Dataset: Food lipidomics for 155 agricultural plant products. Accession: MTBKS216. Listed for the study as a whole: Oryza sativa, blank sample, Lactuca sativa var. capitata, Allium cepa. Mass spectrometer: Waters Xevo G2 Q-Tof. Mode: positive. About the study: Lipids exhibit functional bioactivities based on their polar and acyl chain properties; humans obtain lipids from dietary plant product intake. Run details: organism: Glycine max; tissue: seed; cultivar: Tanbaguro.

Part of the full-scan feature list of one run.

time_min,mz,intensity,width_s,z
2.63,267.127,5.4e2,2,-
2.63,271.274,1.5e3,4,-
2.63,187.095,1.4e3,1,-
2.63,271.155,7.6e2,2,-
2.63,218.139,6.0e2,4,-
2.63,251.179,1.3e3,3,-
2.63,243.125,5.9e2,2,-
2.64,353.342,8.0e2,3,-
2.64,255.123,7.1e2,3,-
2.64,262.167,6.8e2,3,-
2.64,230.141,5.7e2,2,-
2.64,282.280,1.7e3,4,-
2.64,714.502,8.0e2,3,-
2.64,258.169,7.9e2,2,-
2.64,253.185,7.1e2,2,-
2.64,201.108,6.7e2,2,-
2.65,255.157,9.9e2,3,-
2.65,211.134,1.7e3,11,-
2.65,246.169,8.8e2,4,-
2.65,141.092,8.0e2,2,-
2.65,267.153,7.3e2,2,-
2.65,253.143,6.5e2,3,-
2.65,815.567,6.3e2,1,-
2.66,269.135,7.2e2,2,-
2.66,318.187,9.2e2,3,-
2.66,195.142,6.5e2,4,-
2.67,228.198,1.2e3,3,-
2.67,182.189,7.1e2,4,-
2.67,357.300,1.1e3,3,-
2.67,239.131,8.1e2,3,-
2.67,195.104,7.4e2,6,-
2.67,225.144,6.3e2,2,-
2.67,190.960,1.2e3,5,-
2.67,374.324,9.3e2,3,-
2.67,244.155,9.3e2,9,-
2.67,225.150,6.1e2,3,-
2.68,213.149,8.5e2,6,-
2.68,193.144,7.0e2,7,-
2.68,185.117,1.9e3,2,-
2.68,253.138,1.1e3,2,-
2.68,288.178,8.6e2,5,-
2.68,274.168,6.6e2,3,-
2.69,353.336,7.5e2,2,-
2.69,187.128,7.0e2,3,-
2.69,267.159,6.2e2,3,-
2.69,193.123,5.5e2,3,-
2.69,123.081,1.3e3,15,-
2.69,379.278,1.3e3,1,-
2.69,229.143,1.2e3,6,-
2.69,205.085,1.1e3,3,-
2.69,157.087,9.8e2,4,-
2.70,394.336,6.9e2,2,-
2.70,139.045,6.8e2,5,-
2.70,156.076,6.0e2,6,-
2.71,197.118,9.9e2,4,-
2.71,201.109,9.1e2,4,-
2.71,269.173,7.7e2,2,-
2.71,144.981,1.2e3,3,-
2.71,269.249,1.1e3,3,-
2.71,129.093,7.8e2,2,-
2.71,173.120,6.5e2,1,-
2.71,211.131,1.8e3,3,-
2.71,283.262,1.0e3,2,-
2.71,394.329,7.6e2,3,-
2.71,267.155,6.9e2,1,-
2.72,205.088,1.2e3,10,-
2.72,271.275,1.1e3,4,-
2.72,272.152,6.4e2,4,-
2.72,165.095,6.1e2,3,-
2.72,183.102,1.9e3,14,-
2.72,225.112,1.2e3,2,-
2.73,170.132,1.3e3,3,-
2.73,225.106,8.2e2,2,-
2.73,299.263,7.4e2,1,-
2.73,293.174,7.0e2,4,-
2.73,197.154,7.0e2,6,-
2.73,223.130,6.5e2,2,-
2.73,211.094,6.3e2,3,-
2.73,187.098,1.0e3,1,-
2.73,215.128,1.0e3,3,-
2.73,714.503,7.0e2,7,-
2.73,159.072,6.1e2,1,-
2.73,135.108,6.0e2,1,-
2.73,209.121,5.9e2,3,-
2.73,215.165,5.6e2,5,-
2.74,211.133,1.7e3,11,-
2.74,179.108,9.2e2,6,-
2.74,125.098,6.3e2,2,-
2.74,155.108,1.4e3,4,-
2.74,267.146,1.3e3,3,-
2.74,201.114,1.2e3,6,-
2.74,318.196,1.0e3,2,-
2.74,141.092,9.8e2,11,-
2.74,274.164,8.4e2,4,-
2.74,195.139,8.4e2,3,-
2.74,353.336,6.7e2,2,-
2.74,169.126,6.3e2,3,-
2.74,356.307,6.0e2,2,-
2.74,391.285,1.8e3,6,-
2.74,262.163,1.1e3,2,-
